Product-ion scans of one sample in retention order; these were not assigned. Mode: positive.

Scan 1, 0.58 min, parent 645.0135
113.1075 472
141.0207 545
149.0598 382
255.9847 509
285.9526 454
394.9419 436
410.9512 472
521.8547 436
565.8965 400
593.8531 600
602.9447 545
622.0202 400
641.5001 490
645.0045 999

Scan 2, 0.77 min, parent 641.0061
168.0029 500
192.9388 407
213.0830 462
229.9172 518
316.9474 537
326.9480 703
341.2254 426
389.8968 555
390.9536 426
456.9975 426
462.3011 462
602.0192 999
607.8423 518
622.0157 999

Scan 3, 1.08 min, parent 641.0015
246.9155 176
272.9379 148
357.2627 141
392.8707 246
408.8444 183
415.9691 141
436.9711 127
454.8880 134
540.9924 134
546.4059 141
602.0193 141
603.0345 148
606.3879 225
641.0084 999

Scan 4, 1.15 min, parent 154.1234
113.9623 55
143.0155 50
149.9632 127
154.1214 999

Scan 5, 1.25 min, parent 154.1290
81.0696 581
88.0176 418
90.9495 465
106.9479 581
112.0026 674
113.9674 511
129.9563 465
131.9806 999

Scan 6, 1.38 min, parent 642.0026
125.9936 571
256.9443 523
484.9648 523
518.0102 737
549.3957 642
551.0106 595
562.0009 547
578.4510 642
581.9870 642
602.0262 999
602.5966 809
603.0237 642
610.5042 618
623.0447 761

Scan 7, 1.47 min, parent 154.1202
109.1022 42
113.9656 56
131.9787 157
134.9428 69
142.9799 59
144.9743 52
149.9561 52
154.1231 999

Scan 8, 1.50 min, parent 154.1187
95.0843 689
108.9854 620
131.9720 896
148.0270 999
149.9852 792

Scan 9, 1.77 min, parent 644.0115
184.9172 35
358.2273 36
373.7286 30
373.9649 59
396.8512 28
478.9378 30
563.0190 28
602.0260 47
603.0428 35
630.4329 30
641.0021 141
641.5057 41
642.2944 42
644.0127 999

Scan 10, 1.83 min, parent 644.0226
168.0775 393
222.9095 337
300.0482 325
322.9627 247
323.9487 292
331.9577 269
409.8041 236
517.9932 247
525.0646 236
563.0119 236
602.0297 909
628.8076 292
641.0012 999
641.1489 460

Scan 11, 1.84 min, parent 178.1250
91.0542 194
114.9653 99
119.0486 177
127.9717 105
128.9457 88
132.0034 88
135.9411 71
155.9748 119
160.0752 54
167.0302 146
178.1228 999

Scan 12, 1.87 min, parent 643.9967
182.0159 574
229.9613 307
366.8172 307
368.1548 346
402.8889 277
470.5549 386
474.9629 386
484.3829 257
508.7081 346
602.0379 287
623.1337 257
623.6619 346
641.0085 999
641.5057 267

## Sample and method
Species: Homo sapiens
Mass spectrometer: maXis impact HD
Preparation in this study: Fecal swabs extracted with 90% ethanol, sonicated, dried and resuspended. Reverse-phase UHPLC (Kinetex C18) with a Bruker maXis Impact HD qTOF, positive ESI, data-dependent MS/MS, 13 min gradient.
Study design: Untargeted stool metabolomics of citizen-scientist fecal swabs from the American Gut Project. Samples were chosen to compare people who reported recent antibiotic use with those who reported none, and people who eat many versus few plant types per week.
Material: stool (fecal swab)
Method: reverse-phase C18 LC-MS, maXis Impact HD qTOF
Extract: 90% ethanol-water
Dataset: American Gut Phase 1 - Metabolomics
Tags: human, stool, fecal, metabolome
